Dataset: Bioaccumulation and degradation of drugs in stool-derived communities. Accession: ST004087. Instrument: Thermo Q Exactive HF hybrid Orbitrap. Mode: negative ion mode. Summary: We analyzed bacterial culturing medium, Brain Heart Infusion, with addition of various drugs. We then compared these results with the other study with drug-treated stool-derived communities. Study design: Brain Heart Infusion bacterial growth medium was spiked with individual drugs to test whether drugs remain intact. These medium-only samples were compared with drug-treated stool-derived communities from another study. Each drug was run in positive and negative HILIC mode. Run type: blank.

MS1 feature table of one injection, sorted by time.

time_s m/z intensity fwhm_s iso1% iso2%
72 275.8797 2.5e4 3 - -
72 192.8992 1.1e5 8 - -
72 200.9978 6.6e4 57 - -
72 158.9381 3.8e4 5 - -
72 147.9414 3.6e4 11 - -
72 225.0154 3.2e4 6 - -
72 142.9919 3.0e4 3 - -
72 200.0925 2.9e4 7 - -
72 190.9319 2.9e4 4 - -
72 320.9987 2.8e4 5 - -
72 397.0131 2.5e4 7 - -
72 216.8767 2.9e4 7 - -
72 326.1876 2.6e4 4 - -
72 103.0219 2.5e4 5 - -
73 175.0607 1.5e5 11 - -
73 327.0271 2.8e4 5 - -
73 341.0251 2.7e4 1 - -
73 467.0339 2.7e4 4 - -
73 189.0401 2.7e4 4 - -
73 202.9282 1.4e5 10 - -
73 408.8232 3.1e4 5 - -
73 163.0207 2.4e4 3 - -
73 124.9542 4.1e4 11 - -
73 162.9980 2.9e4 5 - -
73 433.0314 2.7e4 4 - -
73 371.0339 2.6e4 4 - -
73 82.9532 2.5e4 3 - -
73 479.0338 2.4e4 2 - -
73 69.0052 2.3e4 2 - -
74 255.8222 2.4e5 36 - -
74 293.0249 3.5e4 6 - -
74 185.0025 3.5e4 13 - -
74 164.0348 3.0e4 4 - -
74 299.0325 3.0e4 6 - -
74 431.0335 2.6e4 1 - -
74 137.0237 9.6e4 9 - -
74 207.1386 5.3e4 10 - -
74 437.0239 4.3e4 9 - -
74 417.0370 4.0e4 15 - -
74 347.0160 3.7e4 13 - -
74 399.0096 3.6e4 21 - -
74 389.0059 3.1e4 7 - -
74 381.0363 2.9e4 3 - -
74 120.9899 2.9e4 8 - -
74 401.0061 2.9e4 4 - -
74 147.0057 2.9e4 9 - -
74 325.0307 2.7e4 3 - -
74 152.0347 2.5e4 4 - -
74 185.8653 2.3e4 1 - -
75 218.9883 3.8e4 37 - -
75 141.0299 2.4e4 3 - -
75 329.0057 3.4e4 3 - -
75 132.9900 2.7e4 2 - -
75 295.0410 2.6e4 3 - -
75 242.9898 2.9e4 4 - -
75 449.0246 2.3e4 3 - -
75 215.0135 3.3e4 4 - -
75 94.0290 3.2e4 13 - -
75 200.0925 3.1e4 3 - -
75 206.9884 2.9e4 2 - -
75 199.0018 2.8e4 4 - -
75 275.0149 2.6e4 2 - -
75 139.0005 2.5e4 3 - -
76 180.0272 3.1e4 6 - -
76 61.9784 2.4e4 4 - -
76 261.0177 3.3e4 6 - -
76 179.0119 2.4e4 3 - -
76 248.9992 3.5e4 5 - -
76 80.9159 2.5e4 2 - -
77 195.8105 7.9e4 37 - -
77 112.9802 6.9e4 5 - -
77 325.0111 3.6e4 7 - -
77 215.0560 3.0e4 5 - -
77 250.9951 2.9e4 6 - -
77 379.0223 2.8e4 10 - -
77 120.0559 2.4e4 4 - -
77 157.0500 8.5e4 8 - -
77 289.0288 3.7e4 5 - -
77 349.0301 3.5e4 44 - -
77 143.0706 3.2e4 7 - -
77 197.0452 2.9e4 4 - -
77 263.0347 2.6e4 3 - -
77 112.9894 5.5e4 8 - -
77 187.0608 4.8e4 20 - -
77 140.0346 4.4e4 76 - -
77 130.0589 4.3e4 13 - -
77 339.0265 4.0e4 5 - -
77 417.0186 3.1e4 5 - -
77 292.2034 3.0e4 14 - -
77 152.0347 2.9e4 3 - -
77 373.0319 2.7e4 5 - -
77 408.8229 2.6e4 2 - -
77 146.9698 2.3e4 3 - -
78 112.9624 1.8e5 6 - -
78 127.0505 5.3e4 67 - -
78 92.9191 4.1e4 12 - -
78 118.0403 3.7e4 11 - -
78 225.0153 3.6e4 2 - -
78 385.0124 3.2e4 9 - -
78 68.9842 3.1e4 3 - -
